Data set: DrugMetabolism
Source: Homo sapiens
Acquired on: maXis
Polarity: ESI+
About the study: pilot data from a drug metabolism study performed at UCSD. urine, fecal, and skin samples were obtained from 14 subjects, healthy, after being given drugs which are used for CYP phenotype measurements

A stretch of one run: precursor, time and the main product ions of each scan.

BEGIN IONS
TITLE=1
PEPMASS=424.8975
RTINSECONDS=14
80.9497 109
82.9417 109
96.9201 111
98.9181 182
112.8947 260
114.8924 256
134.0172 151
170.8544 128
173.0275 102
191.0359 99
191.0785 95
216.9198 178
218.9191 88
222.8720 211
232.8970 272
242.8346 116
256.9374 88
258.8730 90
288.9232 125
330.8119 107
330.9371 90
381.0269 999
END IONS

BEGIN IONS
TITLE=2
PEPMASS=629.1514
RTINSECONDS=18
315.0807 120
337.0618 999
338.0651 124
629.1548 84
END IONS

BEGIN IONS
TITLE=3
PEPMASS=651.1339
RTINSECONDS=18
269.0484 33
315.0792 999
316.0829 172
317.0896 33
337.0614 48
359.0437 881
360.0473 96
361.0438 24
403.0060 35
438.9824 21
651.1326 362
END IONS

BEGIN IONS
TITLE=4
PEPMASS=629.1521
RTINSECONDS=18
279.0579 21
315.0796 123
316.0836 24
337.0620 999
338.0655 137
629.1501 74
END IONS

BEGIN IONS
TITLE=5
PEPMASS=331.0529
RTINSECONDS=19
116.0042 16
126.0224 20
128.0003 40
136.0054 25
162.0491 27
166.9614 30
185.9915 23
196.0451 19
203.0612 23
225.0516 102
227.0442 23
243.0650 46
251.0340 31
251.0978 17
261.0737 38
269.0497 94
271.0268 19
287.0574 111
289.0388 16
305.0661 84
324.6881 24
331.0526 999
END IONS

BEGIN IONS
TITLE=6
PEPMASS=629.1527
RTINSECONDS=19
315.0817 127
337.0619 999
338.0659 113
339.0627 22
629.1481 77
END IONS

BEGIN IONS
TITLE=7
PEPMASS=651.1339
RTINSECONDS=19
269.0469 51
315.0808 999
316.0850 111
317.0801 25
355.0255 21
356.0333 25
357.0248 25
359.0447 690
360.0492 89
651.1340 237
END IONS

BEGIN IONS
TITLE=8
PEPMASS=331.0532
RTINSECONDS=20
121.9871 24
124.9928 33
130.0183 26
174.0446 30
181.0681 46
182.0120 19
185.0581 28
195.0397 55
199.0800 33
207.0470 26
217.0732 19
219.0541 22
220.0664 29
225.0521 87
243.0663 101
251.0409 38
261.0727 28
269.0412 38
287.0574 128
290.2180 25
305.0667 40
331.0541 999
END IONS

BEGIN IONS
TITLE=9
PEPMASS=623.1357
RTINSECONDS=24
225.0543 60
269.0413 61
287.0533 172
305.0656 83
331.0485 999
332.0482 147
333.9514 55
349.0563 181
393.9694 76
414.9776 50
456.0002 52
475.9914 160
477.9870 125
540.0052 523
541.0016 85
558.0154 90
623.1365 520
END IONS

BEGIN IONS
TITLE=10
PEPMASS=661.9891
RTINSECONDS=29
203.0499 87
253.0522 74
312.8500 87
315.0145 64
315.0800 999
315.1571 106
316.0913 155
317.0894 71
369.0086 168
373.9972 106
390.9600 90
421.9898 81
478.9673 84
483.9581 93
509.0124 97
542.9839 97
592.0774 90
599.0857 110
617.9966 161
622.0269 377
623.9648 64
659.9870 290
END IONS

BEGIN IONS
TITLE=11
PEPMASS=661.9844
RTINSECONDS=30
160.0620 40
187.9936 70
203.0526 117
255.0430 56
315.0832 999
315.9514 38
316.0833 231
375.0070 256
393.0088 74
396.9877 52
405.0123 103
442.7457 54
462.0094 94
526.9267 81
528.0395 40
556.0599 40
558.4370 74
572.8661 70
622.0362 150
628.9324 70
659.9800 350
660.0590 63
END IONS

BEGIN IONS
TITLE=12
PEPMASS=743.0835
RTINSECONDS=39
122.0586 100
443.9565 61
444.8455 56
479.9007 61
548.4022 105
552.5442 54
573.7357 54
591.4369 64
598.0450 43
598.8155 46
606.6899 102
629.9330 77
641.8711 49
644.0099 999
645.0120 54
646.8515 79
653.8644 66
661.9037 59
665.8747 87
680.4600 54
682.9443 97
683.6917 46
END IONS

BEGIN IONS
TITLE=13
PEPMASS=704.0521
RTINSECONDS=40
188.0742 142
210.0519 119
254.0561 90
380.9665 81
484.0328 113
517.9951 64
521.0543 81
540.0959 55
541.9735 106
551.0771 81
559.9617 100
569.8804 58
572.9783 174
584.8186 103
615.0054 74
632.8427 64
641.7930 129
644.0057 999
645.0097 193
646.0278 55
656.9649 77
END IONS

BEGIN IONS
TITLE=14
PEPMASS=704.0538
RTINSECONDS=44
190.0769 46
365.9447 53
511.9282 79
546.6964 42
624.0052 70
632.7303 66
643.9341 62
644.0125 999
645.0297 154
645.0999 44
646.0180 103
664.6090 37
END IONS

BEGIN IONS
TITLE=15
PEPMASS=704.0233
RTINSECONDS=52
83.0189 71
396.8024 43
509.1456 30
552.7895 33
572.6918 46
606.8091 44
612.9048 41
627.8885 28
639.4126 33
639.8548 28
640.4106 51
643.9179 62
644.0078 999
644.0991 62
645.0093 305
668.8340 36
END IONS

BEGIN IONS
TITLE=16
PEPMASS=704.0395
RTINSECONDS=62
84.0806 99
361.7980 75
390.9855 50
400.1913 47
452.8636 122
525.9041 89
566.8899 50
570.8158 72
598.2549 99
603.0377 50
608.2560 57
644.0087 999
644.7986 42
644.9521 65
645.0128 214
647.0147 52
END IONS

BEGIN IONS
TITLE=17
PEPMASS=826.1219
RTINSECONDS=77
188.0738 55
203.0514 137
204.9727 68
205.1025 209
206.0940 100
249.0555 44
408.9110 41
413.9761 68
454.7863 43
498.9491 55
506.9889 59
540.9780 43
562.9557 81
567.8893 59
572.7140 44
622.0289 999
623.0378 216
675.8375 59
695.4791 57
718.8533 65
729.9861 48
776.9272 63
END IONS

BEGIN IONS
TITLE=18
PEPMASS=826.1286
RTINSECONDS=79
184.9645 38
188.0738 154
203.0537 42
205.0979 429
206.1051 74
218.9727 41
243.0809 36
310.9910 49
540.0105 57
554.8761 35
562.7647 47
591.9696 59
621.8901 36
622.0289 999
623.0335 91
623.0845 44
626.5152 37
666.9597 47
760.4642 54
760.9550 52
765.2158 41
768.9580 37
END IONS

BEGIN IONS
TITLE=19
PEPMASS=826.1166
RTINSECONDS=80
146.0580 52
188.0715 236
205.0579 32
205.1007 333
206.1010 59
250.0676 35
268.9475 47
351.9702 30
393.9646 37
414.8585 42
570.0751 45
591.0639 41
622.0287 999
623.0329 203
624.0399 33
644.0095 35
688.8438 36
732.6317 40
747.6901 28
753.1373 28
771.9163 60
783.9059 33
END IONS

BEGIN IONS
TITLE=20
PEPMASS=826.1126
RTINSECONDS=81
132.9863 42
135.0033 44
147.0026 60
188.0699 375
205.0614 48
205.0974 251
210.9709 85
249.0537 45
289.9171 38
539.9926 38
545.8029 41
558.0342 38
608.0981 37
621.8950 39
622.0300 999
623.0311 244
630.8517 39
644.0222 114
665.8582 44
688.9895 35
729.4253 57
766.7773 53
END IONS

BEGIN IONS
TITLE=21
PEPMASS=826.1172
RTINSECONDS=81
188.0695 180
189.0765 64
205.0989 397
249.0687 57
331.9521 25
442.8165 25
457.9933 35
580.0298 29
581.9795 27
582.8680 28
621.1590 28
622.0285 999
623.0239 137
636.4628 27
644.0280 35
707.9028 26
726.7480 33
762.8940 36
763.3326 27
765.4243 27
767.9346 34
775.4824 35
END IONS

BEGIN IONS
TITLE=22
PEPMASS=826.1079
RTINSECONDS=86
107.9675 102
158.0233 121
188.0720 99
189.0725 68
202.0574 99
205.0988 810
206.1035 133
330.9243 68
332.9449 74
393.9556 90
475.9861 84
510.0394 71
540.0211 74
558.0295 102
622.0255 999
623.0255 322
653.9496 77
676.7396 90
678.0176 65
687.8489 71
715.4238 80
738.4574 118
END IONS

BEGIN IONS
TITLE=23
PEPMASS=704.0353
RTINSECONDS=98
80.9487 114
472.8459 58
485.7320 53
537.8907 73
554.8237 80
588.7896 46
590.9054 68
595.8937 66
609.9469 41
615.7382 97
622.0295 58
622.7609 61
622.8586 100
640.8530 51
644.0149 999
645.0190 148
END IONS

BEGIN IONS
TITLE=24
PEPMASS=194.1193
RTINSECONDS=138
138.0630 999
151.9558 246
END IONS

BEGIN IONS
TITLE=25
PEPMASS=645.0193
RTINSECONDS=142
157.1098 768
276.9457 327
288.9628 461
353.1764 596
388.7361 384
468.8081 557
472.8849 519
483.8211 365
496.9277 384
498.8055 384
506.8700 711
520.7650 634
527.7797 327
532.7827 346
549.7910 634
565.8055 634
578.8099 384
645.0114 999
END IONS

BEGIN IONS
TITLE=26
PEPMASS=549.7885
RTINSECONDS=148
110.0704 272
114.1013 30
159.0897 40
165.0775 66
175.1222 87
216.1021 41
233.1580 30
270.1095 81
271.1725 37
296.1461 90
306.1162 70
323.8312 37
324.1485 122
332.1454 32
347.0246 31
468.2513 34
477.9245 41
517.8380 38
540.2681 31
544.1956 34
547.3010 34
549.7875 999
END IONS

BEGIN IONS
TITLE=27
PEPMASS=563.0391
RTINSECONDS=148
160.9857 66
220.9313 54
232.9887 54
292.9344 64
293.0158 999
294.0214 201
294.9846 93
297.0180 83
309.9831 83
315.0034 182
333.0073 69
363.0165 59
372.9509 83
407.0463 54
407.9794 76
450.4857 91
476.8904 76
482.6507 93
485.1902 103
496.8942 64
503.9650 69
558.9360 52
END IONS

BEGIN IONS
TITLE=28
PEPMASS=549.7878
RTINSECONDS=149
111.0674 72
138.0652 48
159.0925 44
166.0567 48
171.0636 48
175.1219 86
246.1059 52
288.1385 45
296.1584 72
297.1649 55
315.0028 52
324.1518 79
325.1453 89
364.0814 66
371.9492 62
430.9706 45
434.8629 52
460.2107 58
481.7582 70
502.9445 69
519.1196 48
549.7894 999
END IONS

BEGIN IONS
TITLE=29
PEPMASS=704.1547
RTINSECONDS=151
197.0408 50
204.0864 110
209.0793 44
216.0928 50
226.9545 60
274.0904 159
294.1936 98
353.2129 72
393.1158 66
416.8989 48
444.9158 50
482.9825 86
510.9140 60
575.9165 74
594.3188 46
603.0354 48
640.0474 58
644.0144 999
645.0205 237
668.3774 68
679.9981 46
688.2131 54
END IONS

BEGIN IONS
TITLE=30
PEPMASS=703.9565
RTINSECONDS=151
83.0212 94
126.0546 96
155.0735 71
226.9539 76
274.0959 147
292.1071 149
300.1930 83
347.1509 86
433.0295 78
466.9057 104
501.1887 81
519.7694 94
531.2060 121
537.9718 71
554.3058 124
555.3220 73
599.9377 121
607.6613 101
641.5089 76
644.0143 999
645.0052 175
646.0132 94
END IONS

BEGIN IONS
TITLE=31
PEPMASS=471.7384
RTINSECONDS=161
86.0962 999
132.1033 503
152.0825 108
159.0917 99
163.0256 102
169.0767 168
173.1293 181
224.1230 112
250.0446 95
250.1397 145
273.1779 85
296.1496 118
319.1888 125
320.1524 92
324.1483 125
337.1745 102
375.9892 102
397.6819 108
398.1854 108
404.9727 128
439.0594 89
453.1966 279
END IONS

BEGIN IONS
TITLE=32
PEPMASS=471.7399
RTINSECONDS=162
86.0960 685
132.1008 999
133.1072 301
158.9608 211
173.1292 288
193.0839 179
223.9149 250
234.8280 179
245.1870 179
288.1190 237
296.1492 179
324.1437 468
348.9638 295
350.9302 199
368.4200 179
377.0655 186
380.0902 243
391.0059 186
397.1781 192
404.1839 243
406.1910 205
454.1770 179
END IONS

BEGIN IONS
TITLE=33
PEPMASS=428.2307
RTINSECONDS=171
133.0864 77
220.9333 63
248.8979 87
321.9994 101
404.8390 49
414.0889 77
417.2507 122
426.7213 59
428.2310 999
END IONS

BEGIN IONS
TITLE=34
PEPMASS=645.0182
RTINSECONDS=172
259.0299 493
391.8102 274
408.9547 246
409.9155 274
423.4592 411
436.9680 342
471.8794 246
488.7947 342
504.8891 274
513.8804 602
552.6100 219
557.1342 411
569.2531 465
589.2596 383
624.9954 507
642.3606 356
642.8297 452
643.3687 520
645.0139 999
END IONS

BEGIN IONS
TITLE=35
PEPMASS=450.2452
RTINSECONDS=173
87.0442 71
133.0829 109
198.0930 94
213.0495 74
232.1263 118
241.1363 56
255.2182 94
276.1618 77
333.0297 56
358.9116 53
364.0531 53
378.9773 106
390.9089 91
400.6686 106
404.0404 65
427.0241 47
440.7675 74
445.8661 85
450.2459 999
END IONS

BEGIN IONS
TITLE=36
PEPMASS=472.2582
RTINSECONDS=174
144.0793 129
209.9220 57
211.1966 54
216.0242 77
260.1501 77
266.0840 72
306.9366 65
307.0291 59
314.8508 54
319.2354 88
332.1773 59
335.0908 101
359.9756 80
369.1096 62
371.1490 54
412.1262 54
412.7700 75
412.9519 49
428.8711 80
461.2620 95
469.2472 111
472.2521 999
END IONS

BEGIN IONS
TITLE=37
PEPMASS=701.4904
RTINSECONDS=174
172.1076 124
315.0662 85
410.8646 76
411.1144 79
433.9927 88
446.7934 82
452.9775 91
505.9054 79
513.2692 88
526.2698 106
526.8265 91
533.1107 100
553.2188 139
587.2397 82
614.8241 112
633.0880 115
644.0113 999
644.3087 136
645.0112 145
652.8530 94
698.1493 154
701.4965 890
END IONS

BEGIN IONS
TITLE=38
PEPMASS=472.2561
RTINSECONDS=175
80.9477 123
89.0574 88
95.0853 82
133.0849 114
142.9371 79
144.0733 82
177.1144 100
188.1001 70
189.0809 70
235.9462 117
244.9640 82
273.2294 103
336.0539 91
355.0746 91
361.9618 97
413.2714 88
414.8268 91
414.9588 105
429.8535 152
431.1398 88
469.7678 105
472.2551 999
END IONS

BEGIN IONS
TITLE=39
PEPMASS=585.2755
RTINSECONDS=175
146.9993 113
241.1489 110
262.8718 116
285.1237 273
287.1451 227
299.1401 500
322.1292 101
368.8339 144
392.1984 101
396.1544 113
436.2126 110
441.9605 98
450.2191 123
475.0383 107
492.2257 113
505.1799 92
514.8524 126
525.2574 101
568.2497 426
569.2473 297
575.8251 101
585.2787 999
END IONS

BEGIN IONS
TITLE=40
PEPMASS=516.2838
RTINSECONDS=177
133.0846 95
135.0025 66
159.8878 62
192.8483 68
195.0604 77
276.1375 84
285.8356 84
288.9229 66
324.0656 99
328.8828 57
342.0801 103
360.8971 51
406.4991 66
440.9516 57
465.4067 101
471.9848 64
473.0078 86
484.0440 108
484.2482 70
484.8123 86
490.9252 62
516.2791 999
END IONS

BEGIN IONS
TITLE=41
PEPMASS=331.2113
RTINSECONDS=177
159.0168 96
189.1069 120
207.0637 51
229.0982 60
241.0974 111
242.0963 120
247.7972 96
255.9723 202
256.9012 78
265.9024 66
276.1619 51
289.1057 84
295.1843 84
329.1171 63
331.2117 999
END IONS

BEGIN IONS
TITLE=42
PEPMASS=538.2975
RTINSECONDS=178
89.0751 61
212.9522 102
226.0516 51
247.0830 49
300.9207 67
329.2077 67
336.9085 53
340.1406 65
345.1380 67
359.0539 57
367.2490 51
390.8887 94
456.9201 51
460.2005 90
464.9307 53
500.0297 59
504.3407 80
506.2925 57
525.2960 65
527.3168 139
535.7858 71
538.2975 999
END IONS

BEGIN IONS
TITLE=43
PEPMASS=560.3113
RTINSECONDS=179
89.0569 107
188.0980 153
209.1070 130
245.1298 65
254.0617 101
270.9872 81
305.1557 94
330.9836 130
332.8708 127
351.0958 101
381.2343 111
404.0305 150
426.9523 78
466.0480 91
477.9501 81
487.0070 81
493.2606 98
502.1586 78
516.9758 94
535.8820 88
558.3464 312
560.3080 999
END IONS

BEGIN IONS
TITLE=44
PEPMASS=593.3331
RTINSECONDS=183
144.0765 104
173.9340 57
212.1295 66
227.1525 72
244.9004 59
278.8925 54
343.1679 535
344.1713 999
345.1847 233
346.1762 68
413.0795 63
444.8648 97
467.2478 68
468.2503 140
469.2528 82
485.9685 66
511.9867 54
540.9412 61
550.1223 59
576.2368 93
591.3220 553
593.3398 671
END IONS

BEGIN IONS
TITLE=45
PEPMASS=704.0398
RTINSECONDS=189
268.9600 80
309.2162 83
318.9203 143
324.8220 121
328.8796 86
360.9024 108
424.2076 80
476.0249 76
504.9408 92
530.9963 70
531.9807 95
605.7772 67
622.0276 76
636.5544 76
644.0233 999
644.3811 80
645.0142 391
645.2672 146
645.8242 102
645.9703 76
646.0026 153
667.0499 76
END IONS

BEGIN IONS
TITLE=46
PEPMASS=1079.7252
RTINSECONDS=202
126.0547 404
161.0909 469
167.0317 160
183.1517 140
186.0756 483
189.0889 157
199.0635 166
201.0865 253
204.0853 626
215.0578 157
217.0802 469
274.0917 999
275.0982 196
292.1024 887
349.1536 152
397.2108 152
581.2888 157
1037.4716 182
1047.1609 182
1055.7920 149
1071.7406 258
1072.9261 253
END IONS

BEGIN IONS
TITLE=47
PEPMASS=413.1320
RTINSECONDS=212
139.0352 107
142.9383 999
150.9805 85
176.9587 94
222.1423 135
262.9251 75
333.1312 126
339.2771 101
352.8511 53
368.8706 53
386.9537 88
411.2876 72
END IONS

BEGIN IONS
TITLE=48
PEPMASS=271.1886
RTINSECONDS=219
90.9498 52
91.9658 55
161.0102 50
195.1342 42
196.1463 65
208.0551 81
212.0700 52
216.0685 93
216.1163 91
226.8983 38
239.1351 55
249.9779 55
252.1924 52
255.1631 91
271.1889 999
END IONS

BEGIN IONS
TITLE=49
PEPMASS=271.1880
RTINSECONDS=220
133.0525 48
175.1153 45
195.1315 88
227.1749 34
253.1981 56
255.2147 86
256.2646 139
271.1886 999
END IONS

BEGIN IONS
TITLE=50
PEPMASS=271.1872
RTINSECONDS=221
120.0805 85
155.9970 64
222.9223 128
228.9791 85
253.1832 173
256.2650 154
256.7279 53
257.2679 82
271.1880 999
END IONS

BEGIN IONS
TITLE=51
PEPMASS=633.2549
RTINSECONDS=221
133.9800 87
148.0640 108
162.0800 73
170.0764 85
271.1450 73
273.2277 96
299.1362 270
327.1291 181
380.1430 73
400.8769 85
427.1443 89
436.3451 82
455.8640 85
457.1580 85
473.1221 73
529.8405 80
531.7272 89
551.0479 78
577.4576 99
608.9734 73
631.3666 85
633.2578 999
END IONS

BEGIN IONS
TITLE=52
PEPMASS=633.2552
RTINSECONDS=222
133.9792 83
182.0960 91
232.1196 77
239.0516 80
239.1126 75
240.1207 75
257.1285 83
264.9213 99
283.1249 117
297.3487 136
299.1421 240
302.1199 88
414.9742 101
429.1725 91
430.1689 115
442.1540 88
469.8813 104
573.7066 80
573.8303 93
575.8971 117
606.8734 91
633.2612 999
END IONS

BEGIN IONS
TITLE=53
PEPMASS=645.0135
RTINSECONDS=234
80.9489 589
150.1379 482
280.7918 517
338.8499 392
420.0487 535
425.6750 428
447.2840 410
486.1383 428
488.9399 749
496.4601 482
507.7687 357
516.8289 392
546.7269 482
566.2051 500
571.6767 446
572.1382 999
586.2942 500
609.7422 428
620.9169 446
621.0627 428
643.4531 482
645.0140 446
END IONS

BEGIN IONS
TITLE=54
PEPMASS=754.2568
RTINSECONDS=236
120.0837 58
240.1298 66
271.1039 102
285.1176 44
286.1347 90
299.1395 999
300.1415 61
301.1487 63
306.0959 44
329.0644 47
438.1173 66
450.1149 212
468.1211 178
494.2330 54
556.7427 55
584.2640 913
585.2645 259
707.0696 46
730.1450 49
736.2556 92
738.2683 63
739.2539 54
END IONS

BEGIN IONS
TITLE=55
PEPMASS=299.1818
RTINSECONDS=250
139.1490 82
156.8903 214
198.9120 110
199.8618 107
234.0366 82
253.1803 151
257.1276 72
257.9313 113
271.8679 66
275.8885 192
280.2406 104
289.9207 101
299.1839 999
END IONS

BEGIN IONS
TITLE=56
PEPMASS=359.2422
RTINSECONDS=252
184.8864 62
217.1970 64
227.9697 40
245.7481 81
269.2292 87
269.9153 57
282.1419 49
290.0898 113
300.9974 68
305.2653 79
313.1681 47
341.2506 75
359.2413 999
END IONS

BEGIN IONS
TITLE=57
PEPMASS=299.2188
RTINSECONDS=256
95.0827 54
111.1168 48
113.0600 45
125.0414 52
153.0914 48
210.8775 34
211.2128 49
215.8842 41
216.9130 30
234.8984 24
235.8972 33
240.1156 50
252.8447 29
254.1821 44
256.1433 36
258.8572 26
262.2043 36
274.9313 26
279.2160 34
282.2756 125
297.1762 38
299.2195 999
END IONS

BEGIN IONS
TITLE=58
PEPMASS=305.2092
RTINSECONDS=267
83.0486 77
90.9815 54
133.9740 52
154.9332 68
171.9772 86
194.8659 50
202.8908 72
209.1949 86
220.9035 59
227.0238 66
232.8624 72
254.8968 45
279.9093 63
303.2964 63
305.2083 999
END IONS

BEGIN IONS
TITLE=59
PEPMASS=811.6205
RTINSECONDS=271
167.9179 59
184.0745 999
186.0796 62
294.9363 68
302.8203 42
349.7149 81
368.2082 81
510.7631 42
577.0027 40
584.8911 57
607.7611 86
612.4551 75
631.5690 40
632.1708 40
663.6620 73
668.9868 60
702.2764 44
729.0187 64
744.4904 44
749.0248 48
809.5567 81
811.6122 330
END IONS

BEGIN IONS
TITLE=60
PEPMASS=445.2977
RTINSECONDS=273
130.0703 74
157.0974 50
162.9672 58
163.1139 83
171.1142 74
173.1266 66
176.9336 52
271.2064 999
272.2072 109
274.8812 87
284.8135 54
311.2065 74
315.1855 58
323.9937 50
345.2450 54
357.0970 58
398.2219 60
412.8129 87
420.7079 58
427.2820 54
443.0091 83
445.3011 621
END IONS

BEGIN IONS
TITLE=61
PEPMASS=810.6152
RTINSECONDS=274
169.1230 55
184.0746 999
184.8847 42
185.0794 54
207.0794 47
338.2133 37
376.7942 42
454.7106 57
532.3438 34
533.5889 47
544.2722 57
546.9919 39
563.9858 44
622.0161 44
667.7589 42
721.0063 50
732.4582 57
743.4401 37
745.5204 45
747.4393 52
756.6365 57
765.9454 40
END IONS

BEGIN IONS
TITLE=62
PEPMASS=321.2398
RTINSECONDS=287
175.1257 50
199.1166 50
207.1331 95
227.1167 77
276.1383 77
281.8742 58
300.7863 90
301.1289 74
321.2372 999
END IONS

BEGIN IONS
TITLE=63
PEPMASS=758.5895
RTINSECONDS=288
176.0078 66
184.0486 69
184.0735 999
185.0780 77
239.1315 116
275.1118 55
278.9226 83
343.2172 110
431.2910 94
435.8449 83
447.2411 102
457.2973 66
492.4810 108
553.7263 72
555.2990 80
579.0650 77
600.7371 83
606.0256 61
644.6464 69
658.9105 69
673.9786 69
684.4160 116
END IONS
